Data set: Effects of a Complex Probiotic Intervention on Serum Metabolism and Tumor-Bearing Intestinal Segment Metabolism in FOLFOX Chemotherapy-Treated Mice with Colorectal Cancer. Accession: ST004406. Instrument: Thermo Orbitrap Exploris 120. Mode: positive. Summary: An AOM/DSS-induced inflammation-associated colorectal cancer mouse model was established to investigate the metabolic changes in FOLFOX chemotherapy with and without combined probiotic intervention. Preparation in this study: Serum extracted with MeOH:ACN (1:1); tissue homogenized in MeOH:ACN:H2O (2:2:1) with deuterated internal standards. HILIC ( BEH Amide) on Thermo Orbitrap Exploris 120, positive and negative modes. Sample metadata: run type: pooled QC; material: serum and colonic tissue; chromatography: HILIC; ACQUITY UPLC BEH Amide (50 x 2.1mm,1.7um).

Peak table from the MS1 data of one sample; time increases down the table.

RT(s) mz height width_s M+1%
200 99.556 7.8e5 3 -
200 789.991 7.2e5 3 -
200 543.982 7.2e5 3 -
200 829.005 6.9e5 4 -
200 72.277 6.2e5 3 -
200 81.389 5.7e5 3 -
200 87.332 5.5e5 4 -
200 1015.013 4.9e5 3 -
200 1125.474 1.8e6 5 -
200 486.488 1.4e6 4 -
200 666.986 1.1e6 4 -
200 106.996 1.0e6 8 -
200 1132.338 8.9e5 3 -
200 82.664 7.7e5 5 -
200 104.112 5.1e5 3 -
200 96.443 4.5e5 3 -
201 920.464 3.4e6 6 -
201 498.469 3.0e6 7 44
201 1002.467 2.9e6 5 -
201 961.465 2.7e6 5 -
201 826.981 2.7e6 5 -
201 104.997 1.8e6 7 -
201 1166.473 1.5e6 5 -
201 1177.954 1.3e6 3 -
201 1032.969 8.6e5 6 -
201 517.986 6.8e5 5 -
202 674.455 3.5e6 4 -
202 950.964 3.4e6 7 20
202 1013.947 3.4e6 3 -
202 592.453 3.1e6 3 -
202 633.454 3.0e6 4 41
202 1043.469 2.6e6 5 -
202 1025.927 2.5e6 3 -
202 1095.949 2.4e6 3 -
202 891.443 2.4e6 3 97
202 850.442 2.3e6 4 -
202 1066.928 2.2e6 3 -
202 932.445 2.1e6 3 -
202 1107.931 1.7e6 3 -
202 1160.913 1.5e6 3 -
202 1055.451 1.5e6 3 -
202 824.970 1.3e6 7 -
202 1137.454 1.2e6 5 73
202 1043.971 1.0e6 5 -
202 89.883 8.8e5 6 -
202 906.974 8.7e5 6 -
202 271.973 4.3e5 4 -
202 468.946 3.5e6 4 -
202 943.924 3.4e6 4 -
202 704.950 3.3e6 4 28
202 984.926 3.2e6 3 -
202 791.898 3.2e6 3 33
202 914.903 3.1e6 3 -
202 810.915 3.0e6 3 -
202 809.441 2.9e6 3 113
202 742.967 2.8e6 7 -
202 551.451 2.7e6 3 -
202 768.439 2.7e6 3 -
202 873.901 2.5e6 3 31
202 727.438 2.5e6 3 129
202 510.449 2.4e6 4 40
202 540.948 2.4e6 5 -
202 1078.910 2.4e6 3 -
202 955.905 2.4e6 3 -
202 996.907 2.3e6 3 -
202 686.436 2.2e6 4 44
202 645.434 2.1e6 4 -
202 1037.907 2.1e6 3 -
202 974.923 1.9e6 4 -
202 821.421 1.9e6 3 -
202 458.945 1.6e6 5 -
202 944.426 1.5e6 4 -
202 903.424 1.5e6 3 -
202 563.431 1.5e6 5 -
202 862.423 1.4e6 3 -
202 739.419 1.3e6 3 -
202 780.420 1.3e6 3 56
202 766.929 1.3e6 4 -
202 604.433 1.3e6 3 -
202 522.430 1.3e6 3 -
202 751.398 1.3e6 3 76
202 892.921 1.2e6 3 -
202 952.941 1.1e6 3 -
202 71.660 1.0e6 4 -
202 833.402 9.7e5 3 136
202 469.447 9.6e5 3 -
202 80.771 8.7e5 5 -
202 1056.934 6.7e5 5 -
202 518.966 6.6e5 4 -
202 301.141 5.2e5 10 -
203 533.909 3.3e6 3 -
203 709.895 3.2e6 3 -
203 574.910 3.2e6 3 -
203 492.907 3.1e6 3 -
203 627.892 2.9e6 3 13
203 728.913 2.9e6 4 -
203 144.985 2.8e6 9 -
203 684.925 2.4e6 4 -
203 646.911 2.4e6 4 -
203 545.889 2.3e6 3 -
203 885.882 1.8e6 3 -
203 856.861 1.8e6 3 -
203 844.880 1.7e6 3 -
203 721.876 1.7e6 3 -
203 680.875 1.6e6 3 -
203 803.879 1.5e6 3 -
203 451.906 1.5e6 3 -
203 698.416 1.4e6 3 -
203 626.037 1.4e6 2 -
203 762.878 1.4e6 3 -
203 657.415 1.3e6 3 -
203 733.856 1.1e6 3 -
203 870.939 1.1e6 4 -
203 616.413 1.0e6 3 -
203 481.428 9.8e5 3 -
203 624.930 9.7e5 4 -
203 669.395 9.3e5 3 70
203 376.942 9.3e5 10 -
203 834.878 8.8e5 3 -
203 706.931 8.5e5 3 -
203 788.934 8.0e5 8 -
203 534.411 7.2e5 3 -
203 976.903 7.2e5 3 -
203 894.899 7.0e5 3 -
203 790.886 4.8e5 3 -
204 321.986 3.0e6 3 -
204 462.031 2.4e6 3 -
204 544.034 1.8e6 3 -
204 774.858 1.8e6 3 -
204 403.988 1.7e6 2 -
204 692.855 1.7e6 4 -
204 639.873 1.7e6 3 -
204 216.022 1.7e6 2 -
204 610.852 1.7e6 4 -
204 598.871 1.7e6 3 -
204 651.853 1.4e6 3 -
204 210.956 1.3e6 6 -
204 256.014 1.2e6 3 -
204 463.886 1.2e6 3 -
204 557.870 1.2e6 3 -
204 564.909 1.1e6 4 -
204 361.979 1.1e6 3 -
204 730.893 1.1e6 3 -
204 663.835 9.9e5 3 -
204 827.840 9.7e5 3 -
204 812.896 8.7e5 3 -
204 569.850 8.2e5 3 -
204 443.982 7.7e5 3 -
204 752.875 7.7e5 3 -
204 475.867 7.6e5 3 -
204 670.873 7.1e5 3 -
204 652.846 7.0e5 4 -
204 664.824 5.8e5 3 -
204 427.949 5.7e5 3 -
204 525.984 5.4e5 3 -
204 675.815 3.6e5 3 -
204 364.008 2.9e6 3 -
204 446.011 1.8e6 2 -
204 551.976 1.2e6 2 -
204 544.881 1.2e6 5 -
204 298.036 1.1e6 3 -
204 626.883 1.0e6 4 -
204 648.890 7.2e5 4 -
204 345.947 6.9e5 3 -
204 623.823 6.7e5 3 -
204 487.847 6.3e5 3 -
204 482.906 5.3e5 4 -
204 716.819 4.4e5 3 -
204 708.884 4.4e5 4 -
204 754.855 4.2e5 3 -
204 434.866 3.4e5 3 -
204 626.911 2.6e5 3 -
205 90.055 2.1e6 4 -
205 321.997 2.0e6 3 -
205 216.033 2.0e6 3 -
205 387.969 1.5e6 3 -
205 282.005 1.5e6 3 -
205 469.972 1.0e6 3 -
205 541.819 7.8e5 3 -
205 493.933 6.6e5 2 -
205 506.868 4.5e5 5 -
205 932.703 4.5e5 3 -
205 605.792 4.0e5 3 -
205 612.832 3.5e5 4 -
205 650.873 3.3e5 3 -
205 665.818 2.5e5 4 -
206 170.033 2.2e6 2 -
206 462.878 1.7e6 6 -
206 528.849 1.5e6 5 -
206 265.111 1.2e6 10 -
206 133.074 1.2e6 3 -
206 400.903 8.5e5 6 -
206 954.686 5.9e5 3 12
206 634.815 5.7e5 5 -
206 262.981 4.7e5 10 -
206 583.811 4.6e5 2 -
206 740.780 3.7e5 3 -
206 824.761 3.3e5 3 -
206 656.803 3.1e5 2 -
206 910.723 2.5e5 3 -
